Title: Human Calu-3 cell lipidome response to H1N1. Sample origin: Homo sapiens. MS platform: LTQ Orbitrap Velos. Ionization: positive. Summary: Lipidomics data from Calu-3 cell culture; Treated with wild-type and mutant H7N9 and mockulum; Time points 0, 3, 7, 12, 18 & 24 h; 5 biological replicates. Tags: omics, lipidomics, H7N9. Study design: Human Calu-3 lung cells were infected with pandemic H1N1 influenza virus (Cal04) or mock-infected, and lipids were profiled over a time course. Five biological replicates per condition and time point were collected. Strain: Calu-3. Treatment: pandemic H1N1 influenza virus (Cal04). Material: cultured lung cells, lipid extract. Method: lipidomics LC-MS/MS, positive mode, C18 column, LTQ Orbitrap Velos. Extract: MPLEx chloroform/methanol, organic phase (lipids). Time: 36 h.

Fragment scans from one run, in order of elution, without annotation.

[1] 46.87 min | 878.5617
184.063=10
287.086=9
499.434=7
517.129=6
588.695=6
618.321=8
660.357=10
686.470=7
757.484=9
773.692=13
791.531=42
793.641=46
818.737=17
819.745=100
835.647=6
860.584=24
861.652=16
869.991=8

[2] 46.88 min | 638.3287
146.979=4
147.115=3
184.070=59
185.074=19
186.075=9
283.259=7
311.289=5
337.019=8
338.023=5
393.080=15
394.083=13
469.115=3
470.116=3
514.450=13
525.171=12
526.175=42
581.232=11
582.237=100

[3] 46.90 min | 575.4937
93.069=9
95.084=51
97.100=20
107.084=10
109.100=36
111.115=9
121.100=31
123.115=23
135.115=24
137.130=12
149.130=13
163.146=8
237.218=8
239.233=7
263.233=7
265.249=11
313.269=8
575.495=100

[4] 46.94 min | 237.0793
116.967=80
134.977=10
152.987=3
195.033=100
237.080=7

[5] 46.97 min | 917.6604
286.951=44
469.389=78
470.356=100
471.412=59
551.313=8
589.200=17
611.190=14
637.416=12
657.646=8
675.583=17
830.818=12
832.516=12
857.104=21
881.492=13
899.717=25
900.667=33
908.815=13
909.668=14

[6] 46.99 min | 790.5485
184.043=50
413.340=13
495.741=7
527.364=7
553.225=9
591.479=23
605.655=100
607.470=11
649.492=7
703.532=10
712.425=11
730.874=10
744.687=10
763.395=7
772.668=67
773.433=36
778.294=7
790.552=60

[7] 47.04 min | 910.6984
283.071=26
327.207=10
628.833=8
648.328=46
649.395=34
650.494=100
651.586=14
668.610=7
700.634=12
808.504=8
823.576=11
849.524=9
851.674=20
867.438=11
878.624=8
892.727=13
893.666=20
906.625=7

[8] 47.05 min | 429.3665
98.983=9
149.094=5
163.109=20
165.089=100
175.109=5
177.088=7
191.104=9
205.119=13
208.950=6
219.135=10
233.150=6
247.165=4
275.197=4
289.212=5
303.228=6
401.336=7
411.356=5
429.366=99

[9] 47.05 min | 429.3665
163.081=19
165.026=100
175.115=7
177.109=5
191.063=5
201.068=5
205.036=24
219.069=12
233.128=6
289.210=6
303.254=5
317.160=5
318.883=15
331.263=4
359.259=4
373.362=5
401.271=31
411.345=38

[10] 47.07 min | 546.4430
447.340=28
483.311=2
488.437=3
501.437=2
527.749=3
529.258=100

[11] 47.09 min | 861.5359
434.312=24
585.656=19
602.453=77
604.314=23
677.711=25
700.673=46
724.647=16
765.702=16
774.938=21
775.581=82
777.703=43
780.584=19
793.547=17
804.713=21
816.698=22
820.319=23
844.653=100
845.621=23

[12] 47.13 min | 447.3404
85.087=8
99.062=9
141.029=55
149.068=2
289.056=100
307.111=17

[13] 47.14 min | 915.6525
469.364=100
617.532=3
655.625=4
811.470=3
855.416=6
856.638=3
897.459=9

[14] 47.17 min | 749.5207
184.018=100
313.377=10
391.141=8
510.524=6
539.628=7
589.772=9
620.526=10
662.954=6
666.375=9
675.543=12
688.834=22
689.604=14
691.469=13
706.639=6
707.984=6
730.694=23
731.530=8
732.644=6

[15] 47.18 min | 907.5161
91.053=3
93.069=2
95.084=5
105.069=3
109.100=3
119.084=3
121.099=3
135.115=2
203.049=8
265.004=8
283.015=100
286.986=10
287.989=3
330.956=12
339.284=7
390.029=3
441.232=3
647.492=3

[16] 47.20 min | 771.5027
95.084=3
109.100=2
120.964=62
184.071=31
185.074=5
195.000=11
257.244=3
313.269=100
335.251=6
339.285=98
361.266=12
415.216=2
433.226=52
441.232=2
459.242=50
771.499=3

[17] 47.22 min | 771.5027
313.287=6
339.351=3
433.207=79
459.225=100
711.861=2
753.452=13

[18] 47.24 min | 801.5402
184.099=21
203.152=12
219.056=65
446.772=4
485.149=5
502.335=6
503.514=6
544.464=4
548.394=5
601.331=16
703.309=11
740.692=12
741.532=26
742.677=6
766.682=7
783.744=32
784.574=100
801.529=51

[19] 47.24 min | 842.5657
184.035=25
262.229=57
264.135=34
462.529=20
463.178=28
487.288=20
603.291=51
656.625=20
657.716=27
662.630=27
723.909=22
724.879=21
755.417=27
783.636=43
788.542=28
792.465=52
800.563=20
824.486=100

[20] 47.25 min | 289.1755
105.036=6
106.123=25
121.013=5
135.111=6
162.026=6
167.040=8
174.996=6
199.787=7
219.172=6
225.026=22
230.279=10
232.196=6
243.267=35
248.236=7
253.192=13
261.330=17
271.299=100
272.290=32

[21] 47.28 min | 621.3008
147.114=3
159.078=4
193.038=2
213.160=3
215.139=10
223.048=11
241.191=2
243.170=3
271.201=23
279.110=16
295.104=2
335.172=13
377.085=4
433.147=27
453.116=12
509.177=27
565.239=4
621.299=100

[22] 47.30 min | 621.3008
215.065=9
223.041=7
245.182=3
271.245=11
279.265=3
295.124=3
321.053=5
323.352=2
335.182=20
351.256=3
377.131=10
433.168=38
453.222=7
509.219=39
519.260=2
565.330=100
602.854=2
603.683=9

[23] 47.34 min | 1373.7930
291.273=26
539.580=20
549.519=26
632.298=20
742.851=25
773.173=22
798.680=20
825.894=22
836.287=24
1095.073=26
1153.764=24
1229.475=56
1251.607=28
1261.394=57
1301.024=27
1346.329=30
1355.876=98
1373.786=100

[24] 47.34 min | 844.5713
184.071=62
252.264=10
255.229=14
264.265=100
282.275=9
283.014=4
285.261=2
291.903=2
313.971=2
435.216=2
504.506=7
520.503=8
520.760=2
621.392=2
625.463=3

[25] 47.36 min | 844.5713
184.032=17
255.314=13
264.195=91
502.555=67
520.495=100
562.426=22
638.518=8
659.620=78
682.637=16
724.777=9
757.444=22
771.376=7
787.207=8
788.580=18
812.847=12
825.633=9
826.904=20
827.514=13

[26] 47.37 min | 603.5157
163.103=93
164.194=24
175.046=31
239.259=27
241.245=24
245.249=24
263.321=59
264.145=45
265.294=28
266.265=34
319.307=40
339.342=24
340.327=77
345.369=42
346.335=37
347.387=100
529.557=74
585.425=61

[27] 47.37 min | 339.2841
93.069=8
95.084=29
97.100=20
107.084=9
109.100=18
111.079=4
111.115=9
121.099=23
123.115=8
125.094=4
135.115=20
139.110=4
149.130=12
153.125=4
163.146=5
247.238=5
265.249=6
339.284=100

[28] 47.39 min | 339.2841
81.093=6
97.094=7
109.124=10
111.051=9
121.092=16
135.124=22
137.071=14
139.153=6
149.093=8
153.161=8
163.163=13
165.213=6
181.197=7
247.232=53
265.220=100
304.201=9
321.265=25
322.274=13

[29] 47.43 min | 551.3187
327.073=3
383.136=28
439.197=100
495.259=15

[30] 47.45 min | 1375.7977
325.690=17
700.250=28
748.994=21
947.662=14
967.188=14
980.836=17
996.611=20
1039.888=26
1068.809=18
1128.201=22
1172.777=35
1177.830=18
1263.572=41
1317.627=17
1333.491=100
1342.311=19
1357.836=43
1358.559=14

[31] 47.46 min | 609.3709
104.105=58
119.084=24
129.042=26
137.842=28
154.120=82
155.123=24
184.070=100
342.137=23
467.354=26
493.652=25
529.600=24
591.473=74

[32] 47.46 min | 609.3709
134.934=6
141.157=6
155.116=5
254.182=7
281.221=8
293.263=5
328.272=5
372.973=4
466.369=6
467.368=25
482.284=4
483.340=17
512.022=4
527.447=21
577.041=5
590.600=16
591.544=100
592.365=8

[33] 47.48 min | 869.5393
221.251=8
367.095=9
463.297=12
472.870=10
501.490=14
521.414=9
550.476=8
609.669=100
627.776=8
681.399=8
684.782=15
697.663=9
782.616=13
809.630=9
825.229=20
837.803=8
851.830=30
860.447=9

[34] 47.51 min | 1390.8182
289.177=40
540.943=33
729.046=31
793.987=36
807.614=28
817.859=57
852.017=38
884.784=31
907.243=28
912.955=34
1005.534=26
1010.568=27
1034.941=28
1305.692=36
1331.050=39
1372.074=100
1373.109=36
1390.829=78

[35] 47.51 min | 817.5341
122.152=6
184.070=100
185.073=17
198.971=86
202.082=6
216.099=6
219.171=36
230.013=6
262.881=5
283.015=31
394.963=6
428.791=6
473.947=6
535.506=9
542.948=6
682.131=6
728.290=6
755.502=5

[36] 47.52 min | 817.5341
184.070=8
198.886=20
283.071=10
514.416=8
517.702=3
523.585=4
535.599=37
536.611=5
537.302=3
551.450=3
576.200=6
719.618=4
729.804=3
744.544=10
758.829=5
794.671=4
799.538=9
817.522=100

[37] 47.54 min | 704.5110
184.052=100
185.087=11
320.226=3
367.022=3
442.159=4
448.184=4
519.462=3
521.683=5
605.146=4
622.850=5
646.614=3
659.588=7
661.461=3

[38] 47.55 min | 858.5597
183.968=27
184.949=7
283.062=7
345.196=6
550.431=5
576.476=10
598.575=44
603.327=5
631.313=9
659.443=19
697.537=12
705.692=7
744.742=7
771.873=7
799.697=8
840.655=25
841.845=5
858.564=100

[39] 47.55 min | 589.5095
93.069=29
95.084=100
97.100=50
107.084=33
109.100=57
111.079=7
111.115=19
121.099=68
123.115=24
125.094=6
135.115=59
137.131=9
149.130=25
151.145=7
153.125=6
163.145=12
233.224=6
589.501=9

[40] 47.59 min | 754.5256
166.144=4
184.037=100
408.181=4
482.413=5
497.448=6
518.464=4
536.447=5
571.550=6
586.429=3
663.920=5
665.589=4
682.974=4
694.305=9
695.532=40
696.481=6
722.730=5
736.222=6
740.656=10

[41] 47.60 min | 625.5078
91.053=54
93.069=41
95.084=89
97.100=32
105.068=45
107.084=32
109.100=52
117.069=30
119.084=58
121.100=48
131.084=39
133.099=34
135.115=30
145.099=27
203.177=25
339.285=64
341.300=74
625.510=100

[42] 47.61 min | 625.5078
142.945=4
159.045=5
170.983=3
175.110=2
199.153=4
201.057=4
203.123=4
211.069=2
227.187=3
267.261=3
269.228=8
295.306=3
313.331=11
339.262=100
341.246=79
343.191=4
361.200=5
607.628=3

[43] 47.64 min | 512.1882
137.986=16
167.980=13
186.052=8
204.006=100
350.135=8
366.123=45
494.394=2
495.442=3

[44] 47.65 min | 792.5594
183.981=100
437.273=33
455.240=18
463.284=73
465.039=18
509.401=13
607.649=14
625.790=12
646.835=12
651.543=49
663.848=12
728.782=18
731.631=17
733.606=81
749.626=33
761.062=18
774.698=67
775.456=21

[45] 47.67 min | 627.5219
91.053=21
93.069=52
95.084=84
97.100=30
105.068=17
107.084=49
109.100=52
111.115=12
119.084=16
121.099=63
123.115=26
131.084=14
133.099=13
135.115=43
149.130=23
163.146=32
265.249=23
627.525=100

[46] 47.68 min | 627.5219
189.227=16
203.128=13
243.171=18
265.254=61
271.164=24
289.212=36
303.126=15
327.292=15
339.348=26
340.297=50
341.254=74
342.304=31
343.252=17
345.269=100
535.477=17
553.515=36
571.467=12
609.571=28

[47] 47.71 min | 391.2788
65.974=12
113.045=52
132.979=23
148.994=57
177.030=23
242.057=12
247.029=16
253.245=30
279.159=100
294.302=31
309.112=13
321.295=49
329.378=24
335.288=12
348.171=18
349.106=32
373.429=75
377.076=20

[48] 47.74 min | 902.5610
423.865=23
599.449=17
635.175=28
642.898=23
701.645=16
702.507=18
757.902=16
770.681=18
778.713=22
790.453=36
799.500=15
817.645=69
839.717=20
843.040=28
856.519=32
884.028=21
884.872=100
885.677=76

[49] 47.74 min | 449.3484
110.884=5
149.021=100
150.024=68
151.026=16
155.074=6
235.998=6
289.290=6

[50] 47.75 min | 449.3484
141.106=57
142.165=37
143.161=9
149.123=4
151.079=2
243.111=2
287.739=2
289.183=27
290.124=88
291.119=100
307.188=4
308.168=18
309.215=25
319.171=3
389.290=4
431.442=21
432.455=7

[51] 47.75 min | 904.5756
141.944=7
184.070=67
185.197=6
286.986=100
408.730=6
465.240=6
481.231=6
503.739=6
534.925=7
679.147=8
681.891=7
743.066=6
777.534=6
778.043=7
782.330=7
819.498=73
833.895=7
841.113=7

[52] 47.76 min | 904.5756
287.016=53
414.149=9
463.098=9
487.414=8
644.519=8
699.430=9
724.820=8
726.575=8
727.616=9
809.546=7
817.792=22
819.729=100
831.735=9
846.321=27
886.756=37
887.579=29
888.924=9
896.244=18

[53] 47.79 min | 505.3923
152.995=7
199.896=9
207.013=9
225.255=8
239.063=14
241.213=8
282.942=20
313.295=9
385.350=13
431.427=19
446.885=14
461.335=7
468.343=21
469.704=10
487.385=100
488.306=31
489.179=8
497.410=44

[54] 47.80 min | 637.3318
184.070=12
185.074=3
225.064=2
243.015=3
255.074=4
281.126=8
293.127=2
311.136=15
337.188=8
353.183=3
367.198=22
375.107=9
385.208=5
393.082=3
431.168=64
525.170=5
581.231=10
637.332=100

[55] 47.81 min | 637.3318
311.081=4
367.118=5
375.167=23
385.393=3
431.165=33
525.124=5
549.314=2
557.507=2
581.281=100

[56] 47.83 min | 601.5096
93.069=21
95.084=69
97.100=19
107.084=17
109.100=44
111.115=9
119.084=8
121.099=37
123.115=22
133.099=10
135.115=30
137.130=10
149.130=13
163.146=10
263.233=12
265.248=15
313.269=24
601.510=100

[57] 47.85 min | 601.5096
135.058=6
161.134=5
163.136=6
245.115=6
247.173=9
263.189=21
265.275=44
271.277=7
289.309=6
311.207=6
313.243=100
319.234=32
321.235=7
337.357=11
339.264=31
345.392=9
527.513=14
545.581=10

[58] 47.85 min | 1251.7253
388.116=1
389.118=1
884.597=4
885.598=11
886.599=11
1046.653=1
1047.650=4
1048.650=5
1251.728=100

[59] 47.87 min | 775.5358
184.037=100
185.042=8
186.029=6
193.063=5
339.345=6
517.393=4
589.554=4
634.002=8
643.582=6
654.044=4
677.735=8
678.656=5
685.595=7
701.416=9
715.549=11
729.461=8
739.616=9
757.691=27

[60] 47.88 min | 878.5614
287.005=19
305.931=11
524.447=9
594.100=12
673.208=9
699.435=10
737.728=18
744.343=10
746.680=12
759.930=12
786.930=11
789.713=11
791.555=11
793.440=11
819.611=100
820.537=28
860.594=24
861.466=26
